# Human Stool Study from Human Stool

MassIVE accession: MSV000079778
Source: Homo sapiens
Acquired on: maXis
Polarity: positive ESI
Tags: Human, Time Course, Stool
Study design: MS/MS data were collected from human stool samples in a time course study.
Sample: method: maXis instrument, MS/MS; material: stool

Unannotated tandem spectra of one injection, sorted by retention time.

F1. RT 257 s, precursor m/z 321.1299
108.081 / 33 | 120.044 / 15 | 124.073 / 15 | 136.076 / 35 | 141.101 / 16 | 188.032 / 20 | 196.097 / 81 | 199.087 / 29 | 211.091 / 15 | 213.096 / 16 | 227.083 / 28 | 239.078 / 20 | 241.062 / 23 | 241.099 / 24 | 251.102 / 15 | 255.077 / 100 | 256.087 / 21 | 283.070 / 61 | 284.078 / 17 | 301.081 / 67 | 302.086 / 18 | 319.097 / 21

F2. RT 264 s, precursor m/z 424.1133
204.101 / 17 | 209.054 / 23 | 210.110 / 23 | 227.053 / 17 | 234.086 / 16 | 262.099 / 16 | 282.167 / 17 | 290.085 / 17 | 331.216 / 23 | 334.071 / 26 | 357.213 / 17 | 359.147 / 16 | 360.081 / 21 | 375.144 / 19 | 379.227 / 16 | 387.059 / 23 | 388.094 / 100 | 389.094 / 17 | 404.147 / 17 | 406.100 / 25 | 407.101 / 37 | 424.114 / 37

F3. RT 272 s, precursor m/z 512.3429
97.038 / 13 | 112.089 / 14 | 114.074 / 14 | 143.118 / 45 | 155.955 / 15 | 185.126 / 20 | 199.097 / 15 | 215.142 / 28 | 229.154 / 100 | 230.160 / 16 | 243.072 / 14 | 280.118 / 17 | 299.140 / 14 | 341.048 / 13 | 352.028 / 14 | 356.038 / 13 | 366.046 / 13 | 375.149 / 15 | 402.157 / 14 | 417.159 / 14 | 449.676 / 13 | 510.157 / 17

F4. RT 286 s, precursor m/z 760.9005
118.087 / 27 | 120.080 / 26 | 129.064 / 21 | 129.103 / 27 | 173.091 / 23 | 199.070 / 17 | 201.123 / 100 | 219.133 / 83 | 220.133 / 27 | 229.117 / 29 | 244.125 / 22 | 257.125 / 21 | 290.173 / 19 | 340.191 / 17 | 343.186 / 20 | 344.140 / 18 | 404.145 / 20 | 445.194 / 17 | 552.780 / 17 | 569.252 / 19 | 574.332 / 19 | 645.375 / 32

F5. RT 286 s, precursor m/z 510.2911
103.058 / 12 | 120.081 / 100 | 121.082 / 13 | 129.102 / 43 | 162.090 / 20 | 173.128 / 29 | 174.133 / 12 | 201.123 / 29 | 202.126 / 16 | 207.112 / 38 | 216.133 / 20 | 218.095 / 11 | 229.155 / 31 | 235.106 / 17 | 316.152 / 11 | 414.337 / 15 | 431.237 / 12 | 432.345 / 12 | 444.249 / 11 | 472.173 / 12 | 489.122 / 11 | 492.098 / 11

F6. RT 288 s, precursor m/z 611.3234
101.077 / 17 | 230.164 / 19 | 243.129 / 19 | 284.195 / 20 | 287.154 / 16 | 300.203 / 16 | 305.152 / 17 | 341.230 / 16 | 349.179 / 30 | 411.269 / 18 | 445.221 / 16 | 518.008 / 16 | 518.103 / 16 | 531.078 / 16 | 550.268 / 16 | 587.124 / 17 | 595.166 / 20 | 608.334 / 22 | 608.823 / 27 | 609.265 / 22 | 609.312 / 25 | 611.323 / 100

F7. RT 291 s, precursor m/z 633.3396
131.068 / 12 | 133.089 / 24 | 187.150 / 17 | 215.137 / 18 | 226.121 / 12 | 229.153 / 48 | 230.161 / 21 | 246.108 / 13 | 287.143 / 26 | 301.151 / 14 | 305.154 / 16 | 343.165 / 21 | 393.203 / 15 | 400.185 / 14 | 476.206 / 13 | 481.270 / 13 | 615.239 / 13 | 630.322 / 23 | 630.836 / 27 | 631.335 / 24 | 631.829 / 15 | 633.337 / 100

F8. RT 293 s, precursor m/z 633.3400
136.073 / 31 | 155.070 / 31 | 173.080 / 20 | 213.168 / 19 | 230.155 / 26 | 262.119 / 20 | 291.166 / 18 | 349.186 / 23 | 363.053 / 18 | 375.203 / 25 | 437.239 / 24 | 472.152 / 20 | 481.272 / 20 | 521.662 / 18 | 525.298 / 21 | 534.075 / 21 | 590.293 / 23 | 602.702 / 18 | 605.259 / 22 | 630.331 / 54 | 630.841 / 32 | 633.339 / 100

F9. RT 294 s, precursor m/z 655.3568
136.076 / 11 | 181.100 / 8 | 183.111 / 8 | 210.117 / 12 | 277.102 / 9 | 355.158 / 8 | 357.076 / 13 | 357.180 / 8 | 377.126 / 8 | 389.102 / 9 | 426.095 / 8 | 435.708 / 8 | 437.242 / 10 | 486.688 / 9 | 499.116 / 9 | 535.624 / 10 | 560.326 / 10 | 564.781 / 9 | 652.334 / 21 | 652.832 / 13 | 653.354 / 14 | 655.349 / 100

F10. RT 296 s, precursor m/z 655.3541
133.086 / 17 | 177.059 / 11 | 210.107 / 17 | 229.156 / 16 | 256.162 / 13 | 261.126 / 12 | 283.109 / 11 | 285.127 / 14 | 305.143 / 15 | 313.185 / 12 | 425.200 / 11 | 454.198 / 12 | 481.266 / 16 | 482.212 / 18 | 487.236 / 12 | 513.031 / 11 | 514.170 / 11 | 527.283 / 12 | 630.325 / 15 | 652.841 / 14 | 653.347 / 11 | 655.352 / 100

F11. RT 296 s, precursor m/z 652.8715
82.926 / 65 | 131.067 / 71 | 136.074 / 73 | 173.089 / 65 | 213.156 / 73 | 229.155 / 68 | 287.194 / 59 | 321.114 / 60 | 327.138 / 96 | 327.200 / 66 | 340.149 / 57 | 341.145 / 64 | 382.147 / 77 | 391.187 / 63 | 393.203 / 72 | 431.466 / 57 | 481.271 / 100 | 482.230 / 83 | 484.244 / 59 | 500.230 / 61 | 565.281 / 68 | 575.292 / 64

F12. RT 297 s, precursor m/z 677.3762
112.079 / 34 | 119.087 / 34 | 133.085 / 99 | 166.086 / 54 | 217.102 / 66 | 218.115 / 34 | 292.120 / 36 | 309.152 / 35 | 349.180 / 41 | 357.138 / 35 | 406.695 / 40 | 453.067 / 36 | 481.268 / 58 | 501.066 / 35 | 527.886 / 36 | 528.119 / 41 | 568.954 / 36 | 585.689 / 41 | 585.723 / 44 | 674.357 / 76 | 674.862 / 100 | 675.352 / 51
